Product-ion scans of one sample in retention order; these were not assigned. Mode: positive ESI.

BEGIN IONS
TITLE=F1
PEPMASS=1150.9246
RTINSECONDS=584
166.1006 31
222.1613 16
339.2888 11
489.3750 19
491.3672 13
493.3769 12
559.3956 10
601.5179 118
613.4822 104
615.4992 80
629.4826 16
631.4913 15
771.6116 51
771.6418 14
779.5772 37
781.6525 13
803.7086 21
835.6300 13
877.7280 37
893.7208 13
894.7407 17
895.7384 115
963.7236 14
1003.7560 13
1049.9366 35
1059.8177 28
1133.8873 11
1150.9172 999
END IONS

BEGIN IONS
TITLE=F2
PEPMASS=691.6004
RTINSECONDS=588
147.1170 36
257.2275 33
277.2169 99
295.2247 199
305.2517 37
315.3111 38
369.3551 106
370.3615 52
371.3563 55
397.3827 999
691.5941 784
END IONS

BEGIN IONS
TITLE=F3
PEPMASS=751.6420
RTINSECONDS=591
59.0634 55
88.1131 999
89.1158 115
369.3549 34
370.3579 47
716.6320 36
716.6654 40
734.6200 66
749.2669 63
END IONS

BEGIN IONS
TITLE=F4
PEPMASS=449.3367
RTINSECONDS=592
59.0629 639
102.1313 42
449.3369 999
END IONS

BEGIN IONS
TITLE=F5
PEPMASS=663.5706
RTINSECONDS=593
135.1196 51
147.1167 46
161.1324 39
243.2107 45
277.2180 68
295.2238 161
369.3511 999
495.2637 98
551.3336 110
607.3845 82
663.5664 565
END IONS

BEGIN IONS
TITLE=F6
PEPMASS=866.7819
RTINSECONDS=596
88.1150 16
239.2367 11
311.2386 15
313.2713 31
337.2826 9
369.3482 9
370.3539 13
451.3757 27
467.3730 37
495.4087 24
521.4371 25
547.4662 13
551.4996 230
552.4764 17
562.5609 31
565.4797 31
575.5074 131
577.5170 83
577.5512 17
579.5301 82
579.5555 20
591.5503 12
593.5177 182
599.4821 12
806.5865 31
831.7378 57
849.7621 28
866.7756 999
END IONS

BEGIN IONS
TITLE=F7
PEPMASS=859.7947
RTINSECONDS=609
559.4701 115
560.4749 239
561.4870 522
562.4905 999
563.5049 91
564.5062 181
573.4840 52
574.4913 101
575.5009 84
576.5066 140
585.4867 61
586.4910 152
588.5058 64
599.5020 247
600.5059 589
601.5196 138
602.5214 323
824.7167 65
842.7286 548
END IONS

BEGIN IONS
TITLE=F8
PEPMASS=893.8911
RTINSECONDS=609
88.1133 563
89.1177 157
102.1294 226
323.0988 74
324.1008 95
369.3497 113
549.4943 103
551.4874 74
576.3879 113
576.5094 183
577.5106 172
578.5286 243
579.5349 280
580.5198 99
580.5449 215
606.5472 125
669.5767 71
816.6138 84
827.6646 79
828.6608 634
833.6016 79
846.6491 168
846.6801 567
858.7141 999
858.7515 172
864.7003 115
876.7322 621
876.7720 284
END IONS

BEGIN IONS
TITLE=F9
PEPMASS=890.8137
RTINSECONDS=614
59.0642 8
88.1129 144
161.1329 6
264.2693 18
367.3382 7
369.3510 72
370.3548 34
466.2983 7
497.4007 10
521.3491 9
521.3708 13
522.3648 15
575.4996 24
577.5168 126
579.5268 46
586.5861 22
589.5280 11
591.5181 9
603.5338 12
605.5551 11
617.5079 14
764.6909 24
803.6799 10
855.7475 12
873.7433 19
887.9788 9
888.0162 9
890.8095 999
END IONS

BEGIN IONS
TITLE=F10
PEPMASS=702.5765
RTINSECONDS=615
161.1344 59
317.2129 34
369.3517 999
685.5533 838
702.5863 450
END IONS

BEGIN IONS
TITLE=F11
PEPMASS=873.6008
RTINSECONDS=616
261.2214 45
263.2369 66
264.2401 32
313.2736 46
337.2735 30
573.4865 258
574.4899 422
575.5006 830
576.5037 999
577.5172 206
578.5200 343
599.5014 618
600.5046 865
601.5179 102
602.5203 220
838.7332 131
855.7390 30
856.7437 838
870.9642 80
END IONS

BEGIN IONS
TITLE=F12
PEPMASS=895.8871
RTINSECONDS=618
551.4968 148
551.5156 160
575.5027 34
577.5161 54
580.5403 49
597.5037 40
599.5090 50
621.4694 30
623.5065 111
830.6681 105
848.6945 35
860.6931 59
877.7288 999
878.8030 36
895.8749 97
END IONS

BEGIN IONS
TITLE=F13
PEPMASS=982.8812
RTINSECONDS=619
102.1287 251
369.3519 17
905.7339 15
947.8224 8
965.7346 25
982.8740 999
END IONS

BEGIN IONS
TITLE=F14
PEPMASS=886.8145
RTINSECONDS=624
575.5042 55
587.5026 430
589.5178 999
591.5344 136
599.5022 506
601.5168 350
603.5345 109
613.5183 76
851.7451 46
868.8492 73
869.7570 378
END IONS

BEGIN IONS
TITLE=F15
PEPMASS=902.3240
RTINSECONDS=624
339.2876 18
369.3509 50
553.5060 18
578.5189 58
579.5199 56
580.5297 72
587.5097 25
589.5232 39
596.8611 38
597.8621 543
598.8607 28
599.5048 35
600.5126 18
601.5179 185
602.5196 454
603.5240 168
604.5395 174
605.5453 53
613.8936 290
614.8913 25
627.5228 32
628.5258 38
866.7569 18
884.7486 22
884.7803 58
885.7881 38
902.3187 999
END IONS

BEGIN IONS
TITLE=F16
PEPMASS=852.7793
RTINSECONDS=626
550.4846 10
551.4949 35
552.5021 64
553.5057 98
554.5107 103
555.5162 72
575.5126 10
576.5086 46
577.5093 137
578.5120 204
579.5179 151
580.5257 16
580.5500 7
581.5299 14
607.5503 10
817.7510 8
835.6818 9
835.7563 18
852.7825 999
END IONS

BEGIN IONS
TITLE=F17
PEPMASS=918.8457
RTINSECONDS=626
88.1141 34
612.8854 121
613.8900 999
614.8962 347
918.8485 92
END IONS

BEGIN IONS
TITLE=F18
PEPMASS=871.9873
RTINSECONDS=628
184.0738 318
261.2145 84
322.3136 187
537.4933 724
551.4957 611
551.5327 489
575.5070 999
599.5095 637
784.5704 146
855.7397 229
END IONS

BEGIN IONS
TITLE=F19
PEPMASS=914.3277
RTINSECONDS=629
608.8591 62
609.8655 526
610.8719 572
611.8776 460
612.8840 281
613.8903 115
614.8924 17
914.3222 999
END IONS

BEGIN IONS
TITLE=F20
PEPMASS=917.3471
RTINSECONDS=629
610.8929 47
611.8789 247
612.8828 999
613.8894 771
614.8958 158
914.3867 48
917.3399 896
END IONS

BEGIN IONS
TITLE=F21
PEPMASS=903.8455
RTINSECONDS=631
577.5174 42
578.5178 46
579.5267 45
599.5021 67
600.5023 143
601.5119 394
602.5198 628
603.5256 951
604.5318 999
605.5416 761
606.5445 610
607.5576 51
608.5562 38
629.5403 63
630.5484 65
868.7709 49
886.7812 506
END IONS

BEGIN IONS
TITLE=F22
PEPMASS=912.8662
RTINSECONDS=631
264.2701 154
287.2371 62
339.2872 59
565.5190 83
577.5224 136
579.5318 161
589.5236 60
591.5345 924
603.5308 86
607.8541 209
608.8614 770
609.8652 890
610.8726 761
611.5060 95
611.8811 522
612.8868 290
613.5170 252
613.8907 106
614.6237 200
615.5365 76
625.5198 251
627.5368 58
628.6013 73
630.6170 133
632.6365 66
639.5347 224
894.8633 999
895.7722 424
END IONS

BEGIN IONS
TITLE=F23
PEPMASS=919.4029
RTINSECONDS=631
612.8870 72
613.8918 703
614.8953 999
615.9008 109
END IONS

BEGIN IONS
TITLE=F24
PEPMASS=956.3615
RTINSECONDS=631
59.0627 54
74.0985 15
100.1116 12
313.1820 18
369.2457 20
369.3514 33
370.2416 11
370.2650 16
578.5076 18
612.8917 41
613.8937 265
614.8959 358
615.8961 35
615.9171 20
627.5153 11
631.5079 15
651.6290 15
920.8614 45
937.8963 14
938.8734 14
939.7595 114
939.8337 14
939.8705 23
956.3614 999
END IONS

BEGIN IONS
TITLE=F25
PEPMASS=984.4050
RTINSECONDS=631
88.1140 124
102.1290 149
369.3523 20
370.3568 6
599.4328 5
687.5505 5
690.6292 7
966.9014 5
967.7642 5
967.7990 5
984.4050 999
END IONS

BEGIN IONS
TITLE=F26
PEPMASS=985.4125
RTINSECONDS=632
88.1136 100
89.1167 7
102.1286 72
103.1322 6
985.4099 999
END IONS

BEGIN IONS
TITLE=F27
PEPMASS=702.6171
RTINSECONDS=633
147.1166 31
161.1320 51
203.1779 39
243.2119 38
297.2592 60
369.3514 149
381.3507 798
383.3668 999
702.6149 505
END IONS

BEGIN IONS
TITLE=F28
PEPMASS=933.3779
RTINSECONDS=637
74.0991 35
88.1132 10
100.1133 9
264.2690 10
578.5043 17
611.8550 9
611.8820 11
612.8832 164
613.5633 9
613.8867 136
627.8977 15
628.6437 31
628.9127 225
628.9703 12
629.9131 114
630.9257 12
915.8818 21
930.3729 14
933.3708 999
END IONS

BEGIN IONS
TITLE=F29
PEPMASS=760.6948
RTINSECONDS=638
88.0790 99
88.1126 999
184.0719 691
185.0750 129
519.2383 61
525.3053 61
700.5263 35
728.7368 54
760.6953 565
END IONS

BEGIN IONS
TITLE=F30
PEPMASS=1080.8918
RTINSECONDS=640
149.0227 95
261.1491 32
279.1579 58
369.3511 161
391.2841 999
408.3114 47
690.6165 162
1080.8914 259
END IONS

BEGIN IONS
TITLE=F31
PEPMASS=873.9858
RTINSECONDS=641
184.0742 127
441.3652 49
574.4896 190
574.5196 73
575.5037 283
575.5310 196
575.5590 56
576.4905 64
576.5157 552
576.5468 373
577.5122 365
578.5336 118
591.5311 51
599.5021 234
599.5251 86
600.4993 235
600.5518 52
601.5074 281
601.5258 103
602.5374 86
786.5966 999
855.7124 68
855.7272 41
856.7186 41
856.7427 260
856.7880 44
856.8127 85
856.8459 62
END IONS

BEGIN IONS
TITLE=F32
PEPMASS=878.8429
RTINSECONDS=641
575.5012 133
576.5057 446
577.5124 697
578.5215 870
579.5255 999
580.5362 423
581.5400 459
603.5331 194
604.5375 711
605.5406 900
607.5587 42
861.7746 93
875.9875 46
END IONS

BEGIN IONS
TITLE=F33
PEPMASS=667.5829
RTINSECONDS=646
161.1327 33
369.3517 754
370.3553 999
END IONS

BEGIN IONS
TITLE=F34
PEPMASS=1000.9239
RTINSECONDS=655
88.1131 183
430.0925 6
579.5161 21
579.5481 21
866.8120 115
871.7695 8
1000.9152 999
END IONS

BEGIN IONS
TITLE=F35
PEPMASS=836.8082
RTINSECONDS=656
537.5215 683
551.4962 47
563.5390 999
577.5184 169
776.5893 37
819.7748 161
836.8040 452
END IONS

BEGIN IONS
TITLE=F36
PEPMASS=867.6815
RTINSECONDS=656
253.2538 43
578.6794 44
579.5329 853
580.5364 999
582.1152 76
865.0319 51
END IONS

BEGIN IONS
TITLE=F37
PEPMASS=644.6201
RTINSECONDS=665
369.3521 320
370.3543 999
371.3583 737
644.6204 292
END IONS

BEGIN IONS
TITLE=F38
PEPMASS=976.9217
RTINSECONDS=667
59.0619 5
88.1135 108
370.3466 7
941.9829 5
973.7696 14
976.9181 999
END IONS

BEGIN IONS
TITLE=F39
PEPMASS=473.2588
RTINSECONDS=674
59.0644 173
59.0747 43
88.1125 198
413.2698 999
END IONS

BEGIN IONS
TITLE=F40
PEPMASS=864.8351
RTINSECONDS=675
537.5227 47
549.4894 48
563.5372 295
565.5535 804
577.5094 179
579.5402 51
591.5690 999
593.5791 47
593.6007 32
605.5439 60
619.5943 45
847.7993 130
847.8491 54
864.8353 795
END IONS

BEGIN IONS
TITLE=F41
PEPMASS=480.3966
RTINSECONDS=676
88.1131 999
89.1167 392
90.1206 42
102.1293 45
207.0339 37
445.3698 108
463.3798 67
480.3950 957
END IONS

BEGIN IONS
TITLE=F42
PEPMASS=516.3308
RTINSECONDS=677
88.1136 156
102.1288 813
143.0153 59
369.3453 130
440.8701 106
481.3871 37
516.3339 999
END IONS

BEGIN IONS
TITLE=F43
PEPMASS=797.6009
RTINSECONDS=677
135.1172 29
147.1154 31
219.2088 25
243.2151 26
369.2253 59
369.3516 472
369.3752 32
523.4605 96
524.4830 58
538.4916 137
551.5027 40
552.5074 40
650.1400 129
702.2616 112
737.5717 656
737.6171 46
746.4950 77
746.5059 115
748.5067 69
755.5800 290
755.6096 185
797.5913 999
END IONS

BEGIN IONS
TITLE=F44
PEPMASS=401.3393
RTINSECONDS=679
88.1138 225
89.1161 33
102.1235 24
256.9689 37
280.9290 117
296.9508 20
355.3406 44
383.3297 206
401.3394 999
END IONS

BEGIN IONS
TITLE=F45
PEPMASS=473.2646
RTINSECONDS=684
59.0623 201
88.1105 39
413.2673 694
473.2695 999
END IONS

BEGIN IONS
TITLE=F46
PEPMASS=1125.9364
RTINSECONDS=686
369.3497 58
429.3736 999
445.3673 53
757.6013 31
1125.9463 195
END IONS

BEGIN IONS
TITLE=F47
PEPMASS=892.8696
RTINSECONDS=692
565.5545 48
577.5143 173
591.5718 166
593.5840 885
605.5554 64
619.6013 998
621.6182 63
827.6559 54
845.6740 70
857.7014 55
875.8440 153
892.8646 999
END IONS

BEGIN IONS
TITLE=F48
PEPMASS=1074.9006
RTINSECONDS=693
161.0966 19
203.1061 40
217.1592 11
259.1718 7
369.3534 48
370.3544 7
473.3961 84
521.2625 11
523.2742 15
529.4607 206
545.4551 81
757.5418 26
773.5344 20
775.5785 19
803.5869 7
924.7089 7
968.8725 21
997.7876 202
1014.8461 9
1022.0436 8
1027.8364 153
1027.8867 18
1039.8826 31
1040.0575 9
1057.8678 30
1057.8992 26
1071.4557 19
1074.9093 999
END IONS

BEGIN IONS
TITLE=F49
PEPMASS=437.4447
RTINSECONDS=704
88.1129 830
98.9760 48
102.1292 65
149.0237 102
256.9645 999
274.9757 399
316.9886 103
323.1216 58
350.3401 174
377.1924 175
377.2450 75
420.3225 171
420.3486 53
437.4433 611
END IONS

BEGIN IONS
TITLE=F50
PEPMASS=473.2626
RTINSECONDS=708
59.0630 220
88.1127 36
301.1456 87
413.2660 920
421.2251 30
473.2664 999
END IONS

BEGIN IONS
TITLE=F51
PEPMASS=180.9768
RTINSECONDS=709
54.9877 236
61.0672 787
63.9275 64
79.9598 285
98.9758 726
98.9908 237
103.1092 485
103.9596 892
105.0327 82
121.1274 555
121.9650 586
122.9794 176
123.0788 88
131.9611 91
139.9707 690
140.0016 565
150.9868 98
153.0689 394
162.9674 203
180.9801 999
END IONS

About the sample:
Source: Rattus norvegicus
This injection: genotype: low capacity runner; feeding state: Fed; material: plasma; treatment: caloric restriction 40%; method: reversed phase LC-QTOF; time: 52 weeks of diet
Study: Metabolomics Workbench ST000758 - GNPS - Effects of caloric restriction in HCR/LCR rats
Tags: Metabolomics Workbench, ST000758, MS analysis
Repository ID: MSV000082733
